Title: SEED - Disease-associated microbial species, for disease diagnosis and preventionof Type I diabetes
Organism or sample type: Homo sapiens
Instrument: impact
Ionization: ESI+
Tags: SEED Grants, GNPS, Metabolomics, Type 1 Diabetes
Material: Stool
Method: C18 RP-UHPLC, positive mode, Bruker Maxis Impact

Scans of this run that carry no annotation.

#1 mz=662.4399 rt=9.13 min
strong (>30%): 662.4418
medium (5-30%): 460.8149 658.9282 659.4493 659.5020
weak (<5%): 300.8871 528.7994 659.9263 660.5023

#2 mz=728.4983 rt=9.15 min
strong (>30%): 728.4985
medium (5-30%): 725.4952 725.8345 726.1669
weak (<5%): 117.0900 175.1335 186.1248 337.1117 389.2502 447.2957 505.3295 621.4189 698.4727 698.9769 724.4608 724.9649 725.9635 726.0508 726.5026 726.8367

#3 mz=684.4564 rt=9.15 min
strong (>30%): 684.4539
medium (5-30%): 680.9401 681.4574
weak (<5%): 158.9696 337.1077 365.1404 366.1396 367.1415 661.4542 661.9611 680.4558 682.4517

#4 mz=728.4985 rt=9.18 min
strong (>30%): 728.4988
weak (<5%): 117.0915 175.1341 389.2520 447.2903 505.3328 679.4561 724.9708 725.4964 725.8333 726.1689 726.5005 726.8359

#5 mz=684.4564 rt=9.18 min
strong (>30%): 684.4547
medium (5-30%): 680.9416
weak (<5%): 87.0418 337.1079 339.1151 365.1390 366.1388 367.1417 602.6953 661.4475 661.9500 681.4374 681.9551 682.4395

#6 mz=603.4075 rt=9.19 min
strong (>30%): 603.4100
medium (5-30%): 365.1317 601.4002
weak (<5%): 158.9666 420.8126

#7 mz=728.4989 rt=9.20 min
strong (>30%): 728.4990
weak (<5%): 117.0915 175.1343 389.2512 447.2927 505.3369 563.3777 621.4159 724.9727 725.4974 725.8325 726.1691 726.4974

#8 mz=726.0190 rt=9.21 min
strong (>30%): 117.0919 175.1353 186.1250 337.1073 389.2537 447.2924 505.3391 563.3760 621.4163 679.4625 724.4688
medium (5-30%): 157.1055 215.1484 233.1737 255.1633 331.2057 448.2939 506.3408 622.4280 680.4636 722.4708 723.3929 723.4926 724.3964

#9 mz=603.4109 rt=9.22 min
strong (>30%): 603.4075
medium (5-30%): 365.1373 601.4119
weak (<5%): 601.9036

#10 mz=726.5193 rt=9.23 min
strong (>30%): 117.0915 175.1349 186.1269 337.1075 389.2535 447.2942 505.3340 563.3770 621.4170 724.4651 724.9731
medium (5-30%): 157.1039 233.1773 255.1584 313.2041 331.2105 338.1099 371.2383 448.3009 564.3757 679.4589 723.3915 723.4798

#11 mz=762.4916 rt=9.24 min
strong (>30%): 728.4983 729.0005 729.5018
medium (5-30%): 730.0037 730.5009
weak (<5%): 216.9257 226.9491 337.1069 727.4949 727.9824 728.3698 729.4288 736.4780 736.9843 759.4814 759.5678 760.4706

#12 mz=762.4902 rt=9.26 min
strong (>30%): 728.4981 729.0006 729.5047
medium (5-30%): 226.9528 727.4869 727.9883 730.0024
weak (<5%): 216.9248 337.1035 726.1622 728.4009 730.4976 730.5258 736.4785 759.0164 759.4801 759.5526 760.5654

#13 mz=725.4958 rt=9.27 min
strong (>30%): 337.1047 447.2928 725.4971
medium (5-30%): 117.0914 157.1063 175.1340 186.1266 215.1480 233.1734 244.1683 313.1994 331.2107 371.2407 389.2528 409.2636 505.3368 563.3747 564.3829 621.4202 679.4611 680.4482 723.4907

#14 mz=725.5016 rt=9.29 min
strong (>30%): 723.3888 725.4965
medium (5-30%): 99.0817 117.0925 157.1049 175.1336 313.2036 337.1060 389.2520 447.2906 505.3369 563.3765 621.4173 667.3259 679.4590 691.9671 723.5040
weak (<5%): 186.1245 338.1086 429.2853 680.4745 691.4658

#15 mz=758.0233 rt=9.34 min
strong (>30%): 758.0224
weak (<5%): 175.1362 186.1236 216.9229 226.9534 337.1013 389.2499 447.2982 727.4916 727.9987 728.5000 728.9999 754.4946 755.5086 755.5613 756.0217 756.5123

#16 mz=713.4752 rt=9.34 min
strong (>30%): 713.4744
weak (<5%): 87.0439 226.9498 398.8683 399.2162 490.8030 520.7863 679.4388 690.4666 690.9802 709.9701 710.4709 710.9836 711.4791

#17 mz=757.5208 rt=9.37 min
strong (>30%): 757.5203
weak (<5%): 117.0916 175.1343 389.2559 447.2964 505.3376 679.4672 728.5099

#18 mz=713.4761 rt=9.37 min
strong (>30%): 713.4769
weak (<5%): 226.9504 330.8902 399.2144 490.8062 677.4580 690.4763 690.9819 691.4709 710.4576 710.9752 711.2211 711.4885 711.5472

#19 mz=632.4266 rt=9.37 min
strong (>30%): 632.4333
medium (5-30%): 158.9651 226.9530
weak (<5%): 322.8682 362.9298 520.7671 629.4058 629.7397 630.4120

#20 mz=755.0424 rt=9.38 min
strong (>30%): 117.0929 157.1041 175.1352 186.1270 233.1777 244.1688 389.2508 390.2547 447.2952 505.3330 506.3423 563.3765 564.3850 621.4208 679.4615 680.4645 737.4973 751.5172 752.5251 753.5185
medium (5-30%): 226.9521

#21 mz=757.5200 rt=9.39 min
strong (>30%): 757.5198
weak (<5%): 117.0926 175.1342 389.2534 447.2944 505.3381 563.3796 621.4205

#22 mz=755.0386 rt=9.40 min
strong (>30%): 115.0758 117.0925 175.1335 186.1269 233.1763 389.2533 447.2929 505.3365 563.3786 564.3809 621.4165 679.4606 737.5002 751.5150 752.5114
medium (5-30%): 157.1248 313.2019 331.2142 371.2398 390.2577 503.3226 506.3466 622.4279 680.4629 738.5057 753.4926

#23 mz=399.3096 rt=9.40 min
strong (>30%): 399.3085
medium (5-30%): 129.9874 158.9642 337.1071

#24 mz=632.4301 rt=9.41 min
strong (>30%): 226.9524 632.4291
medium (5-30%): 90.9777 158.9651 630.0765
weak (<5%): 322.8653 390.8468 629.4039 629.5025 629.7464 630.4127 630.4814 630.9172

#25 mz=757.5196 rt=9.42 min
strong (>30%): 757.5199
weak (<5%): 447.2933 505.3347 563.3790 621.4169

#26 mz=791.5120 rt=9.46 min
strong (>30%): 757.5212 758.0215 758.5255
medium (5-30%): 756.5095 757.0145 759.0228
weak (<5%): 252.8782 337.1088 365.1367 456.8468 757.3931 757.9267 758.1603 758.4111 759.5333 786.2303 787.5700 788.5170 788.8783 789.5394

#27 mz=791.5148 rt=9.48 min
strong (>30%): 757.5198 758.0225 758.5246
medium (5-30%): 756.5130 757.0208 759.0273 787.5558 788.0397
weak (<5%): 226.9546 337.1058 365.1367 758.3871 759.5355 788.8779 789.2026 789.5482 789.8549

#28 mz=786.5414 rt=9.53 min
strong (>30%): 786.5408
weak (<5%): 117.0918 175.1366 216.9233 226.9517 233.1767 365.1391 389.2446 398.8805 490.8081 505.3383 563.3865 602.8368 621.4205 679.4572 756.5110 757.5143 758.0292 783.5226 783.5890 784.5259

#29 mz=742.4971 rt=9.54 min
strong (>30%): 742.4960
weak (<5%): 226.9532 265.9639 447.2899 621.4112 719.4975 719.9951 720.4993 720.9918 725.4803 725.7332 738.5097 739.5215 739.5696 740.5199 740.8531

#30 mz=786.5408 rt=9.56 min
strong (>30%): 786.5406
weak (<5%): 117.0906 175.1344 186.1276 226.9510 365.1382 389.2484 447.2973 505.3329 784.5445

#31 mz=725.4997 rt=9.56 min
strong (>30%): 725.4997
weak (<5%): 380.2416 389.2517 390.8577 409.7745 438.2924 447.2946 467.8114 496.3240 505.3313 554.3739 563.3785 612.4162 680.4637 721.9870 722.4747 723.4624

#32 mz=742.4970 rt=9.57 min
strong (>30%): 742.4959
weak (<5%): 87.0458 99.0833 226.9552 337.1068 365.1392 399.2130 447.2932 690.4775 719.4901 719.9965 725.5025 725.8279 739.5065 739.5762 740.1879 740.5114 740.5623

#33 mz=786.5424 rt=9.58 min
strong (>30%): 786.5414
weak (<5%): 117.0925 157.1042 175.1349 186.1256 389.2561 447.2923 505.3344 563.3785 621.4191

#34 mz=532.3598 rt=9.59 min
strong (>30%): 532.3592
medium (5-30%): 90.9766 158.9644 529.3578

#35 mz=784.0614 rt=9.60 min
strong (>30%): 117.0917 157.1046 175.1341 186.1252 233.1765 365.1364 389.2539 447.2926 505.3349 563.3774 621.4170 679.4629 680.4670 737.5046
medium (5-30%): 99.0834 157.1242 215.1532 273.1887 313.2004 331.2121 390.2550 448.2999 564.3715 622.4299 738.5125

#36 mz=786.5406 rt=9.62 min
strong (>30%): 786.5412
weak (<5%): 389.2541 447.2945 505.3330 563.3774 621.4190

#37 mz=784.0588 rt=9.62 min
strong (>30%): 117.0926 157.1054 175.1340 186.1266 215.1476 233.1777 313.2008 389.2510 447.2929 505.3347 506.3382 563.3754 621.4182 679.4590 737.5059
medium (5-30%): 81.0330 99.0812 273.1927 331.2092 365.1389 390.2540 564.3788 622.4154 781.1708

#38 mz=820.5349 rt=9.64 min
strong (>30%): 786.5411 787.0428 787.5455
medium (5-30%): 788.0450 788.5460
weak (<5%): 226.9521 785.5334 786.0407 786.3961 786.8942 789.0468 817.0698 817.5683

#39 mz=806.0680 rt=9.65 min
strong (>30%): 117.0925 157.1055 157.1210 175.1340 186.1253 233.1753 313.2001 389.2509 447.2939 448.2985 505.3358 563.3798 621.4208 679.4609 737.5031
medium (5-30%): 81.0316 99.0809 115.0750 177.1220 215.1496 226.9526 291.2168 331.2059 371.2428 387.2393 390.2528 503.3203 506.3459 561.3679 564.3789 619.4023 622.4319 680.4676 738.5018 795.5398 796.5403

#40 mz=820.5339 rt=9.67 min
strong (>30%): 786.5412 787.0430 787.5442
medium (5-30%): 788.0475 788.5516
weak (<5%): 175.1362 226.9558 785.5366 786.0271 786.3936 786.9562 787.3885 787.4464 787.9452 789.0604 816.5773 817.0652
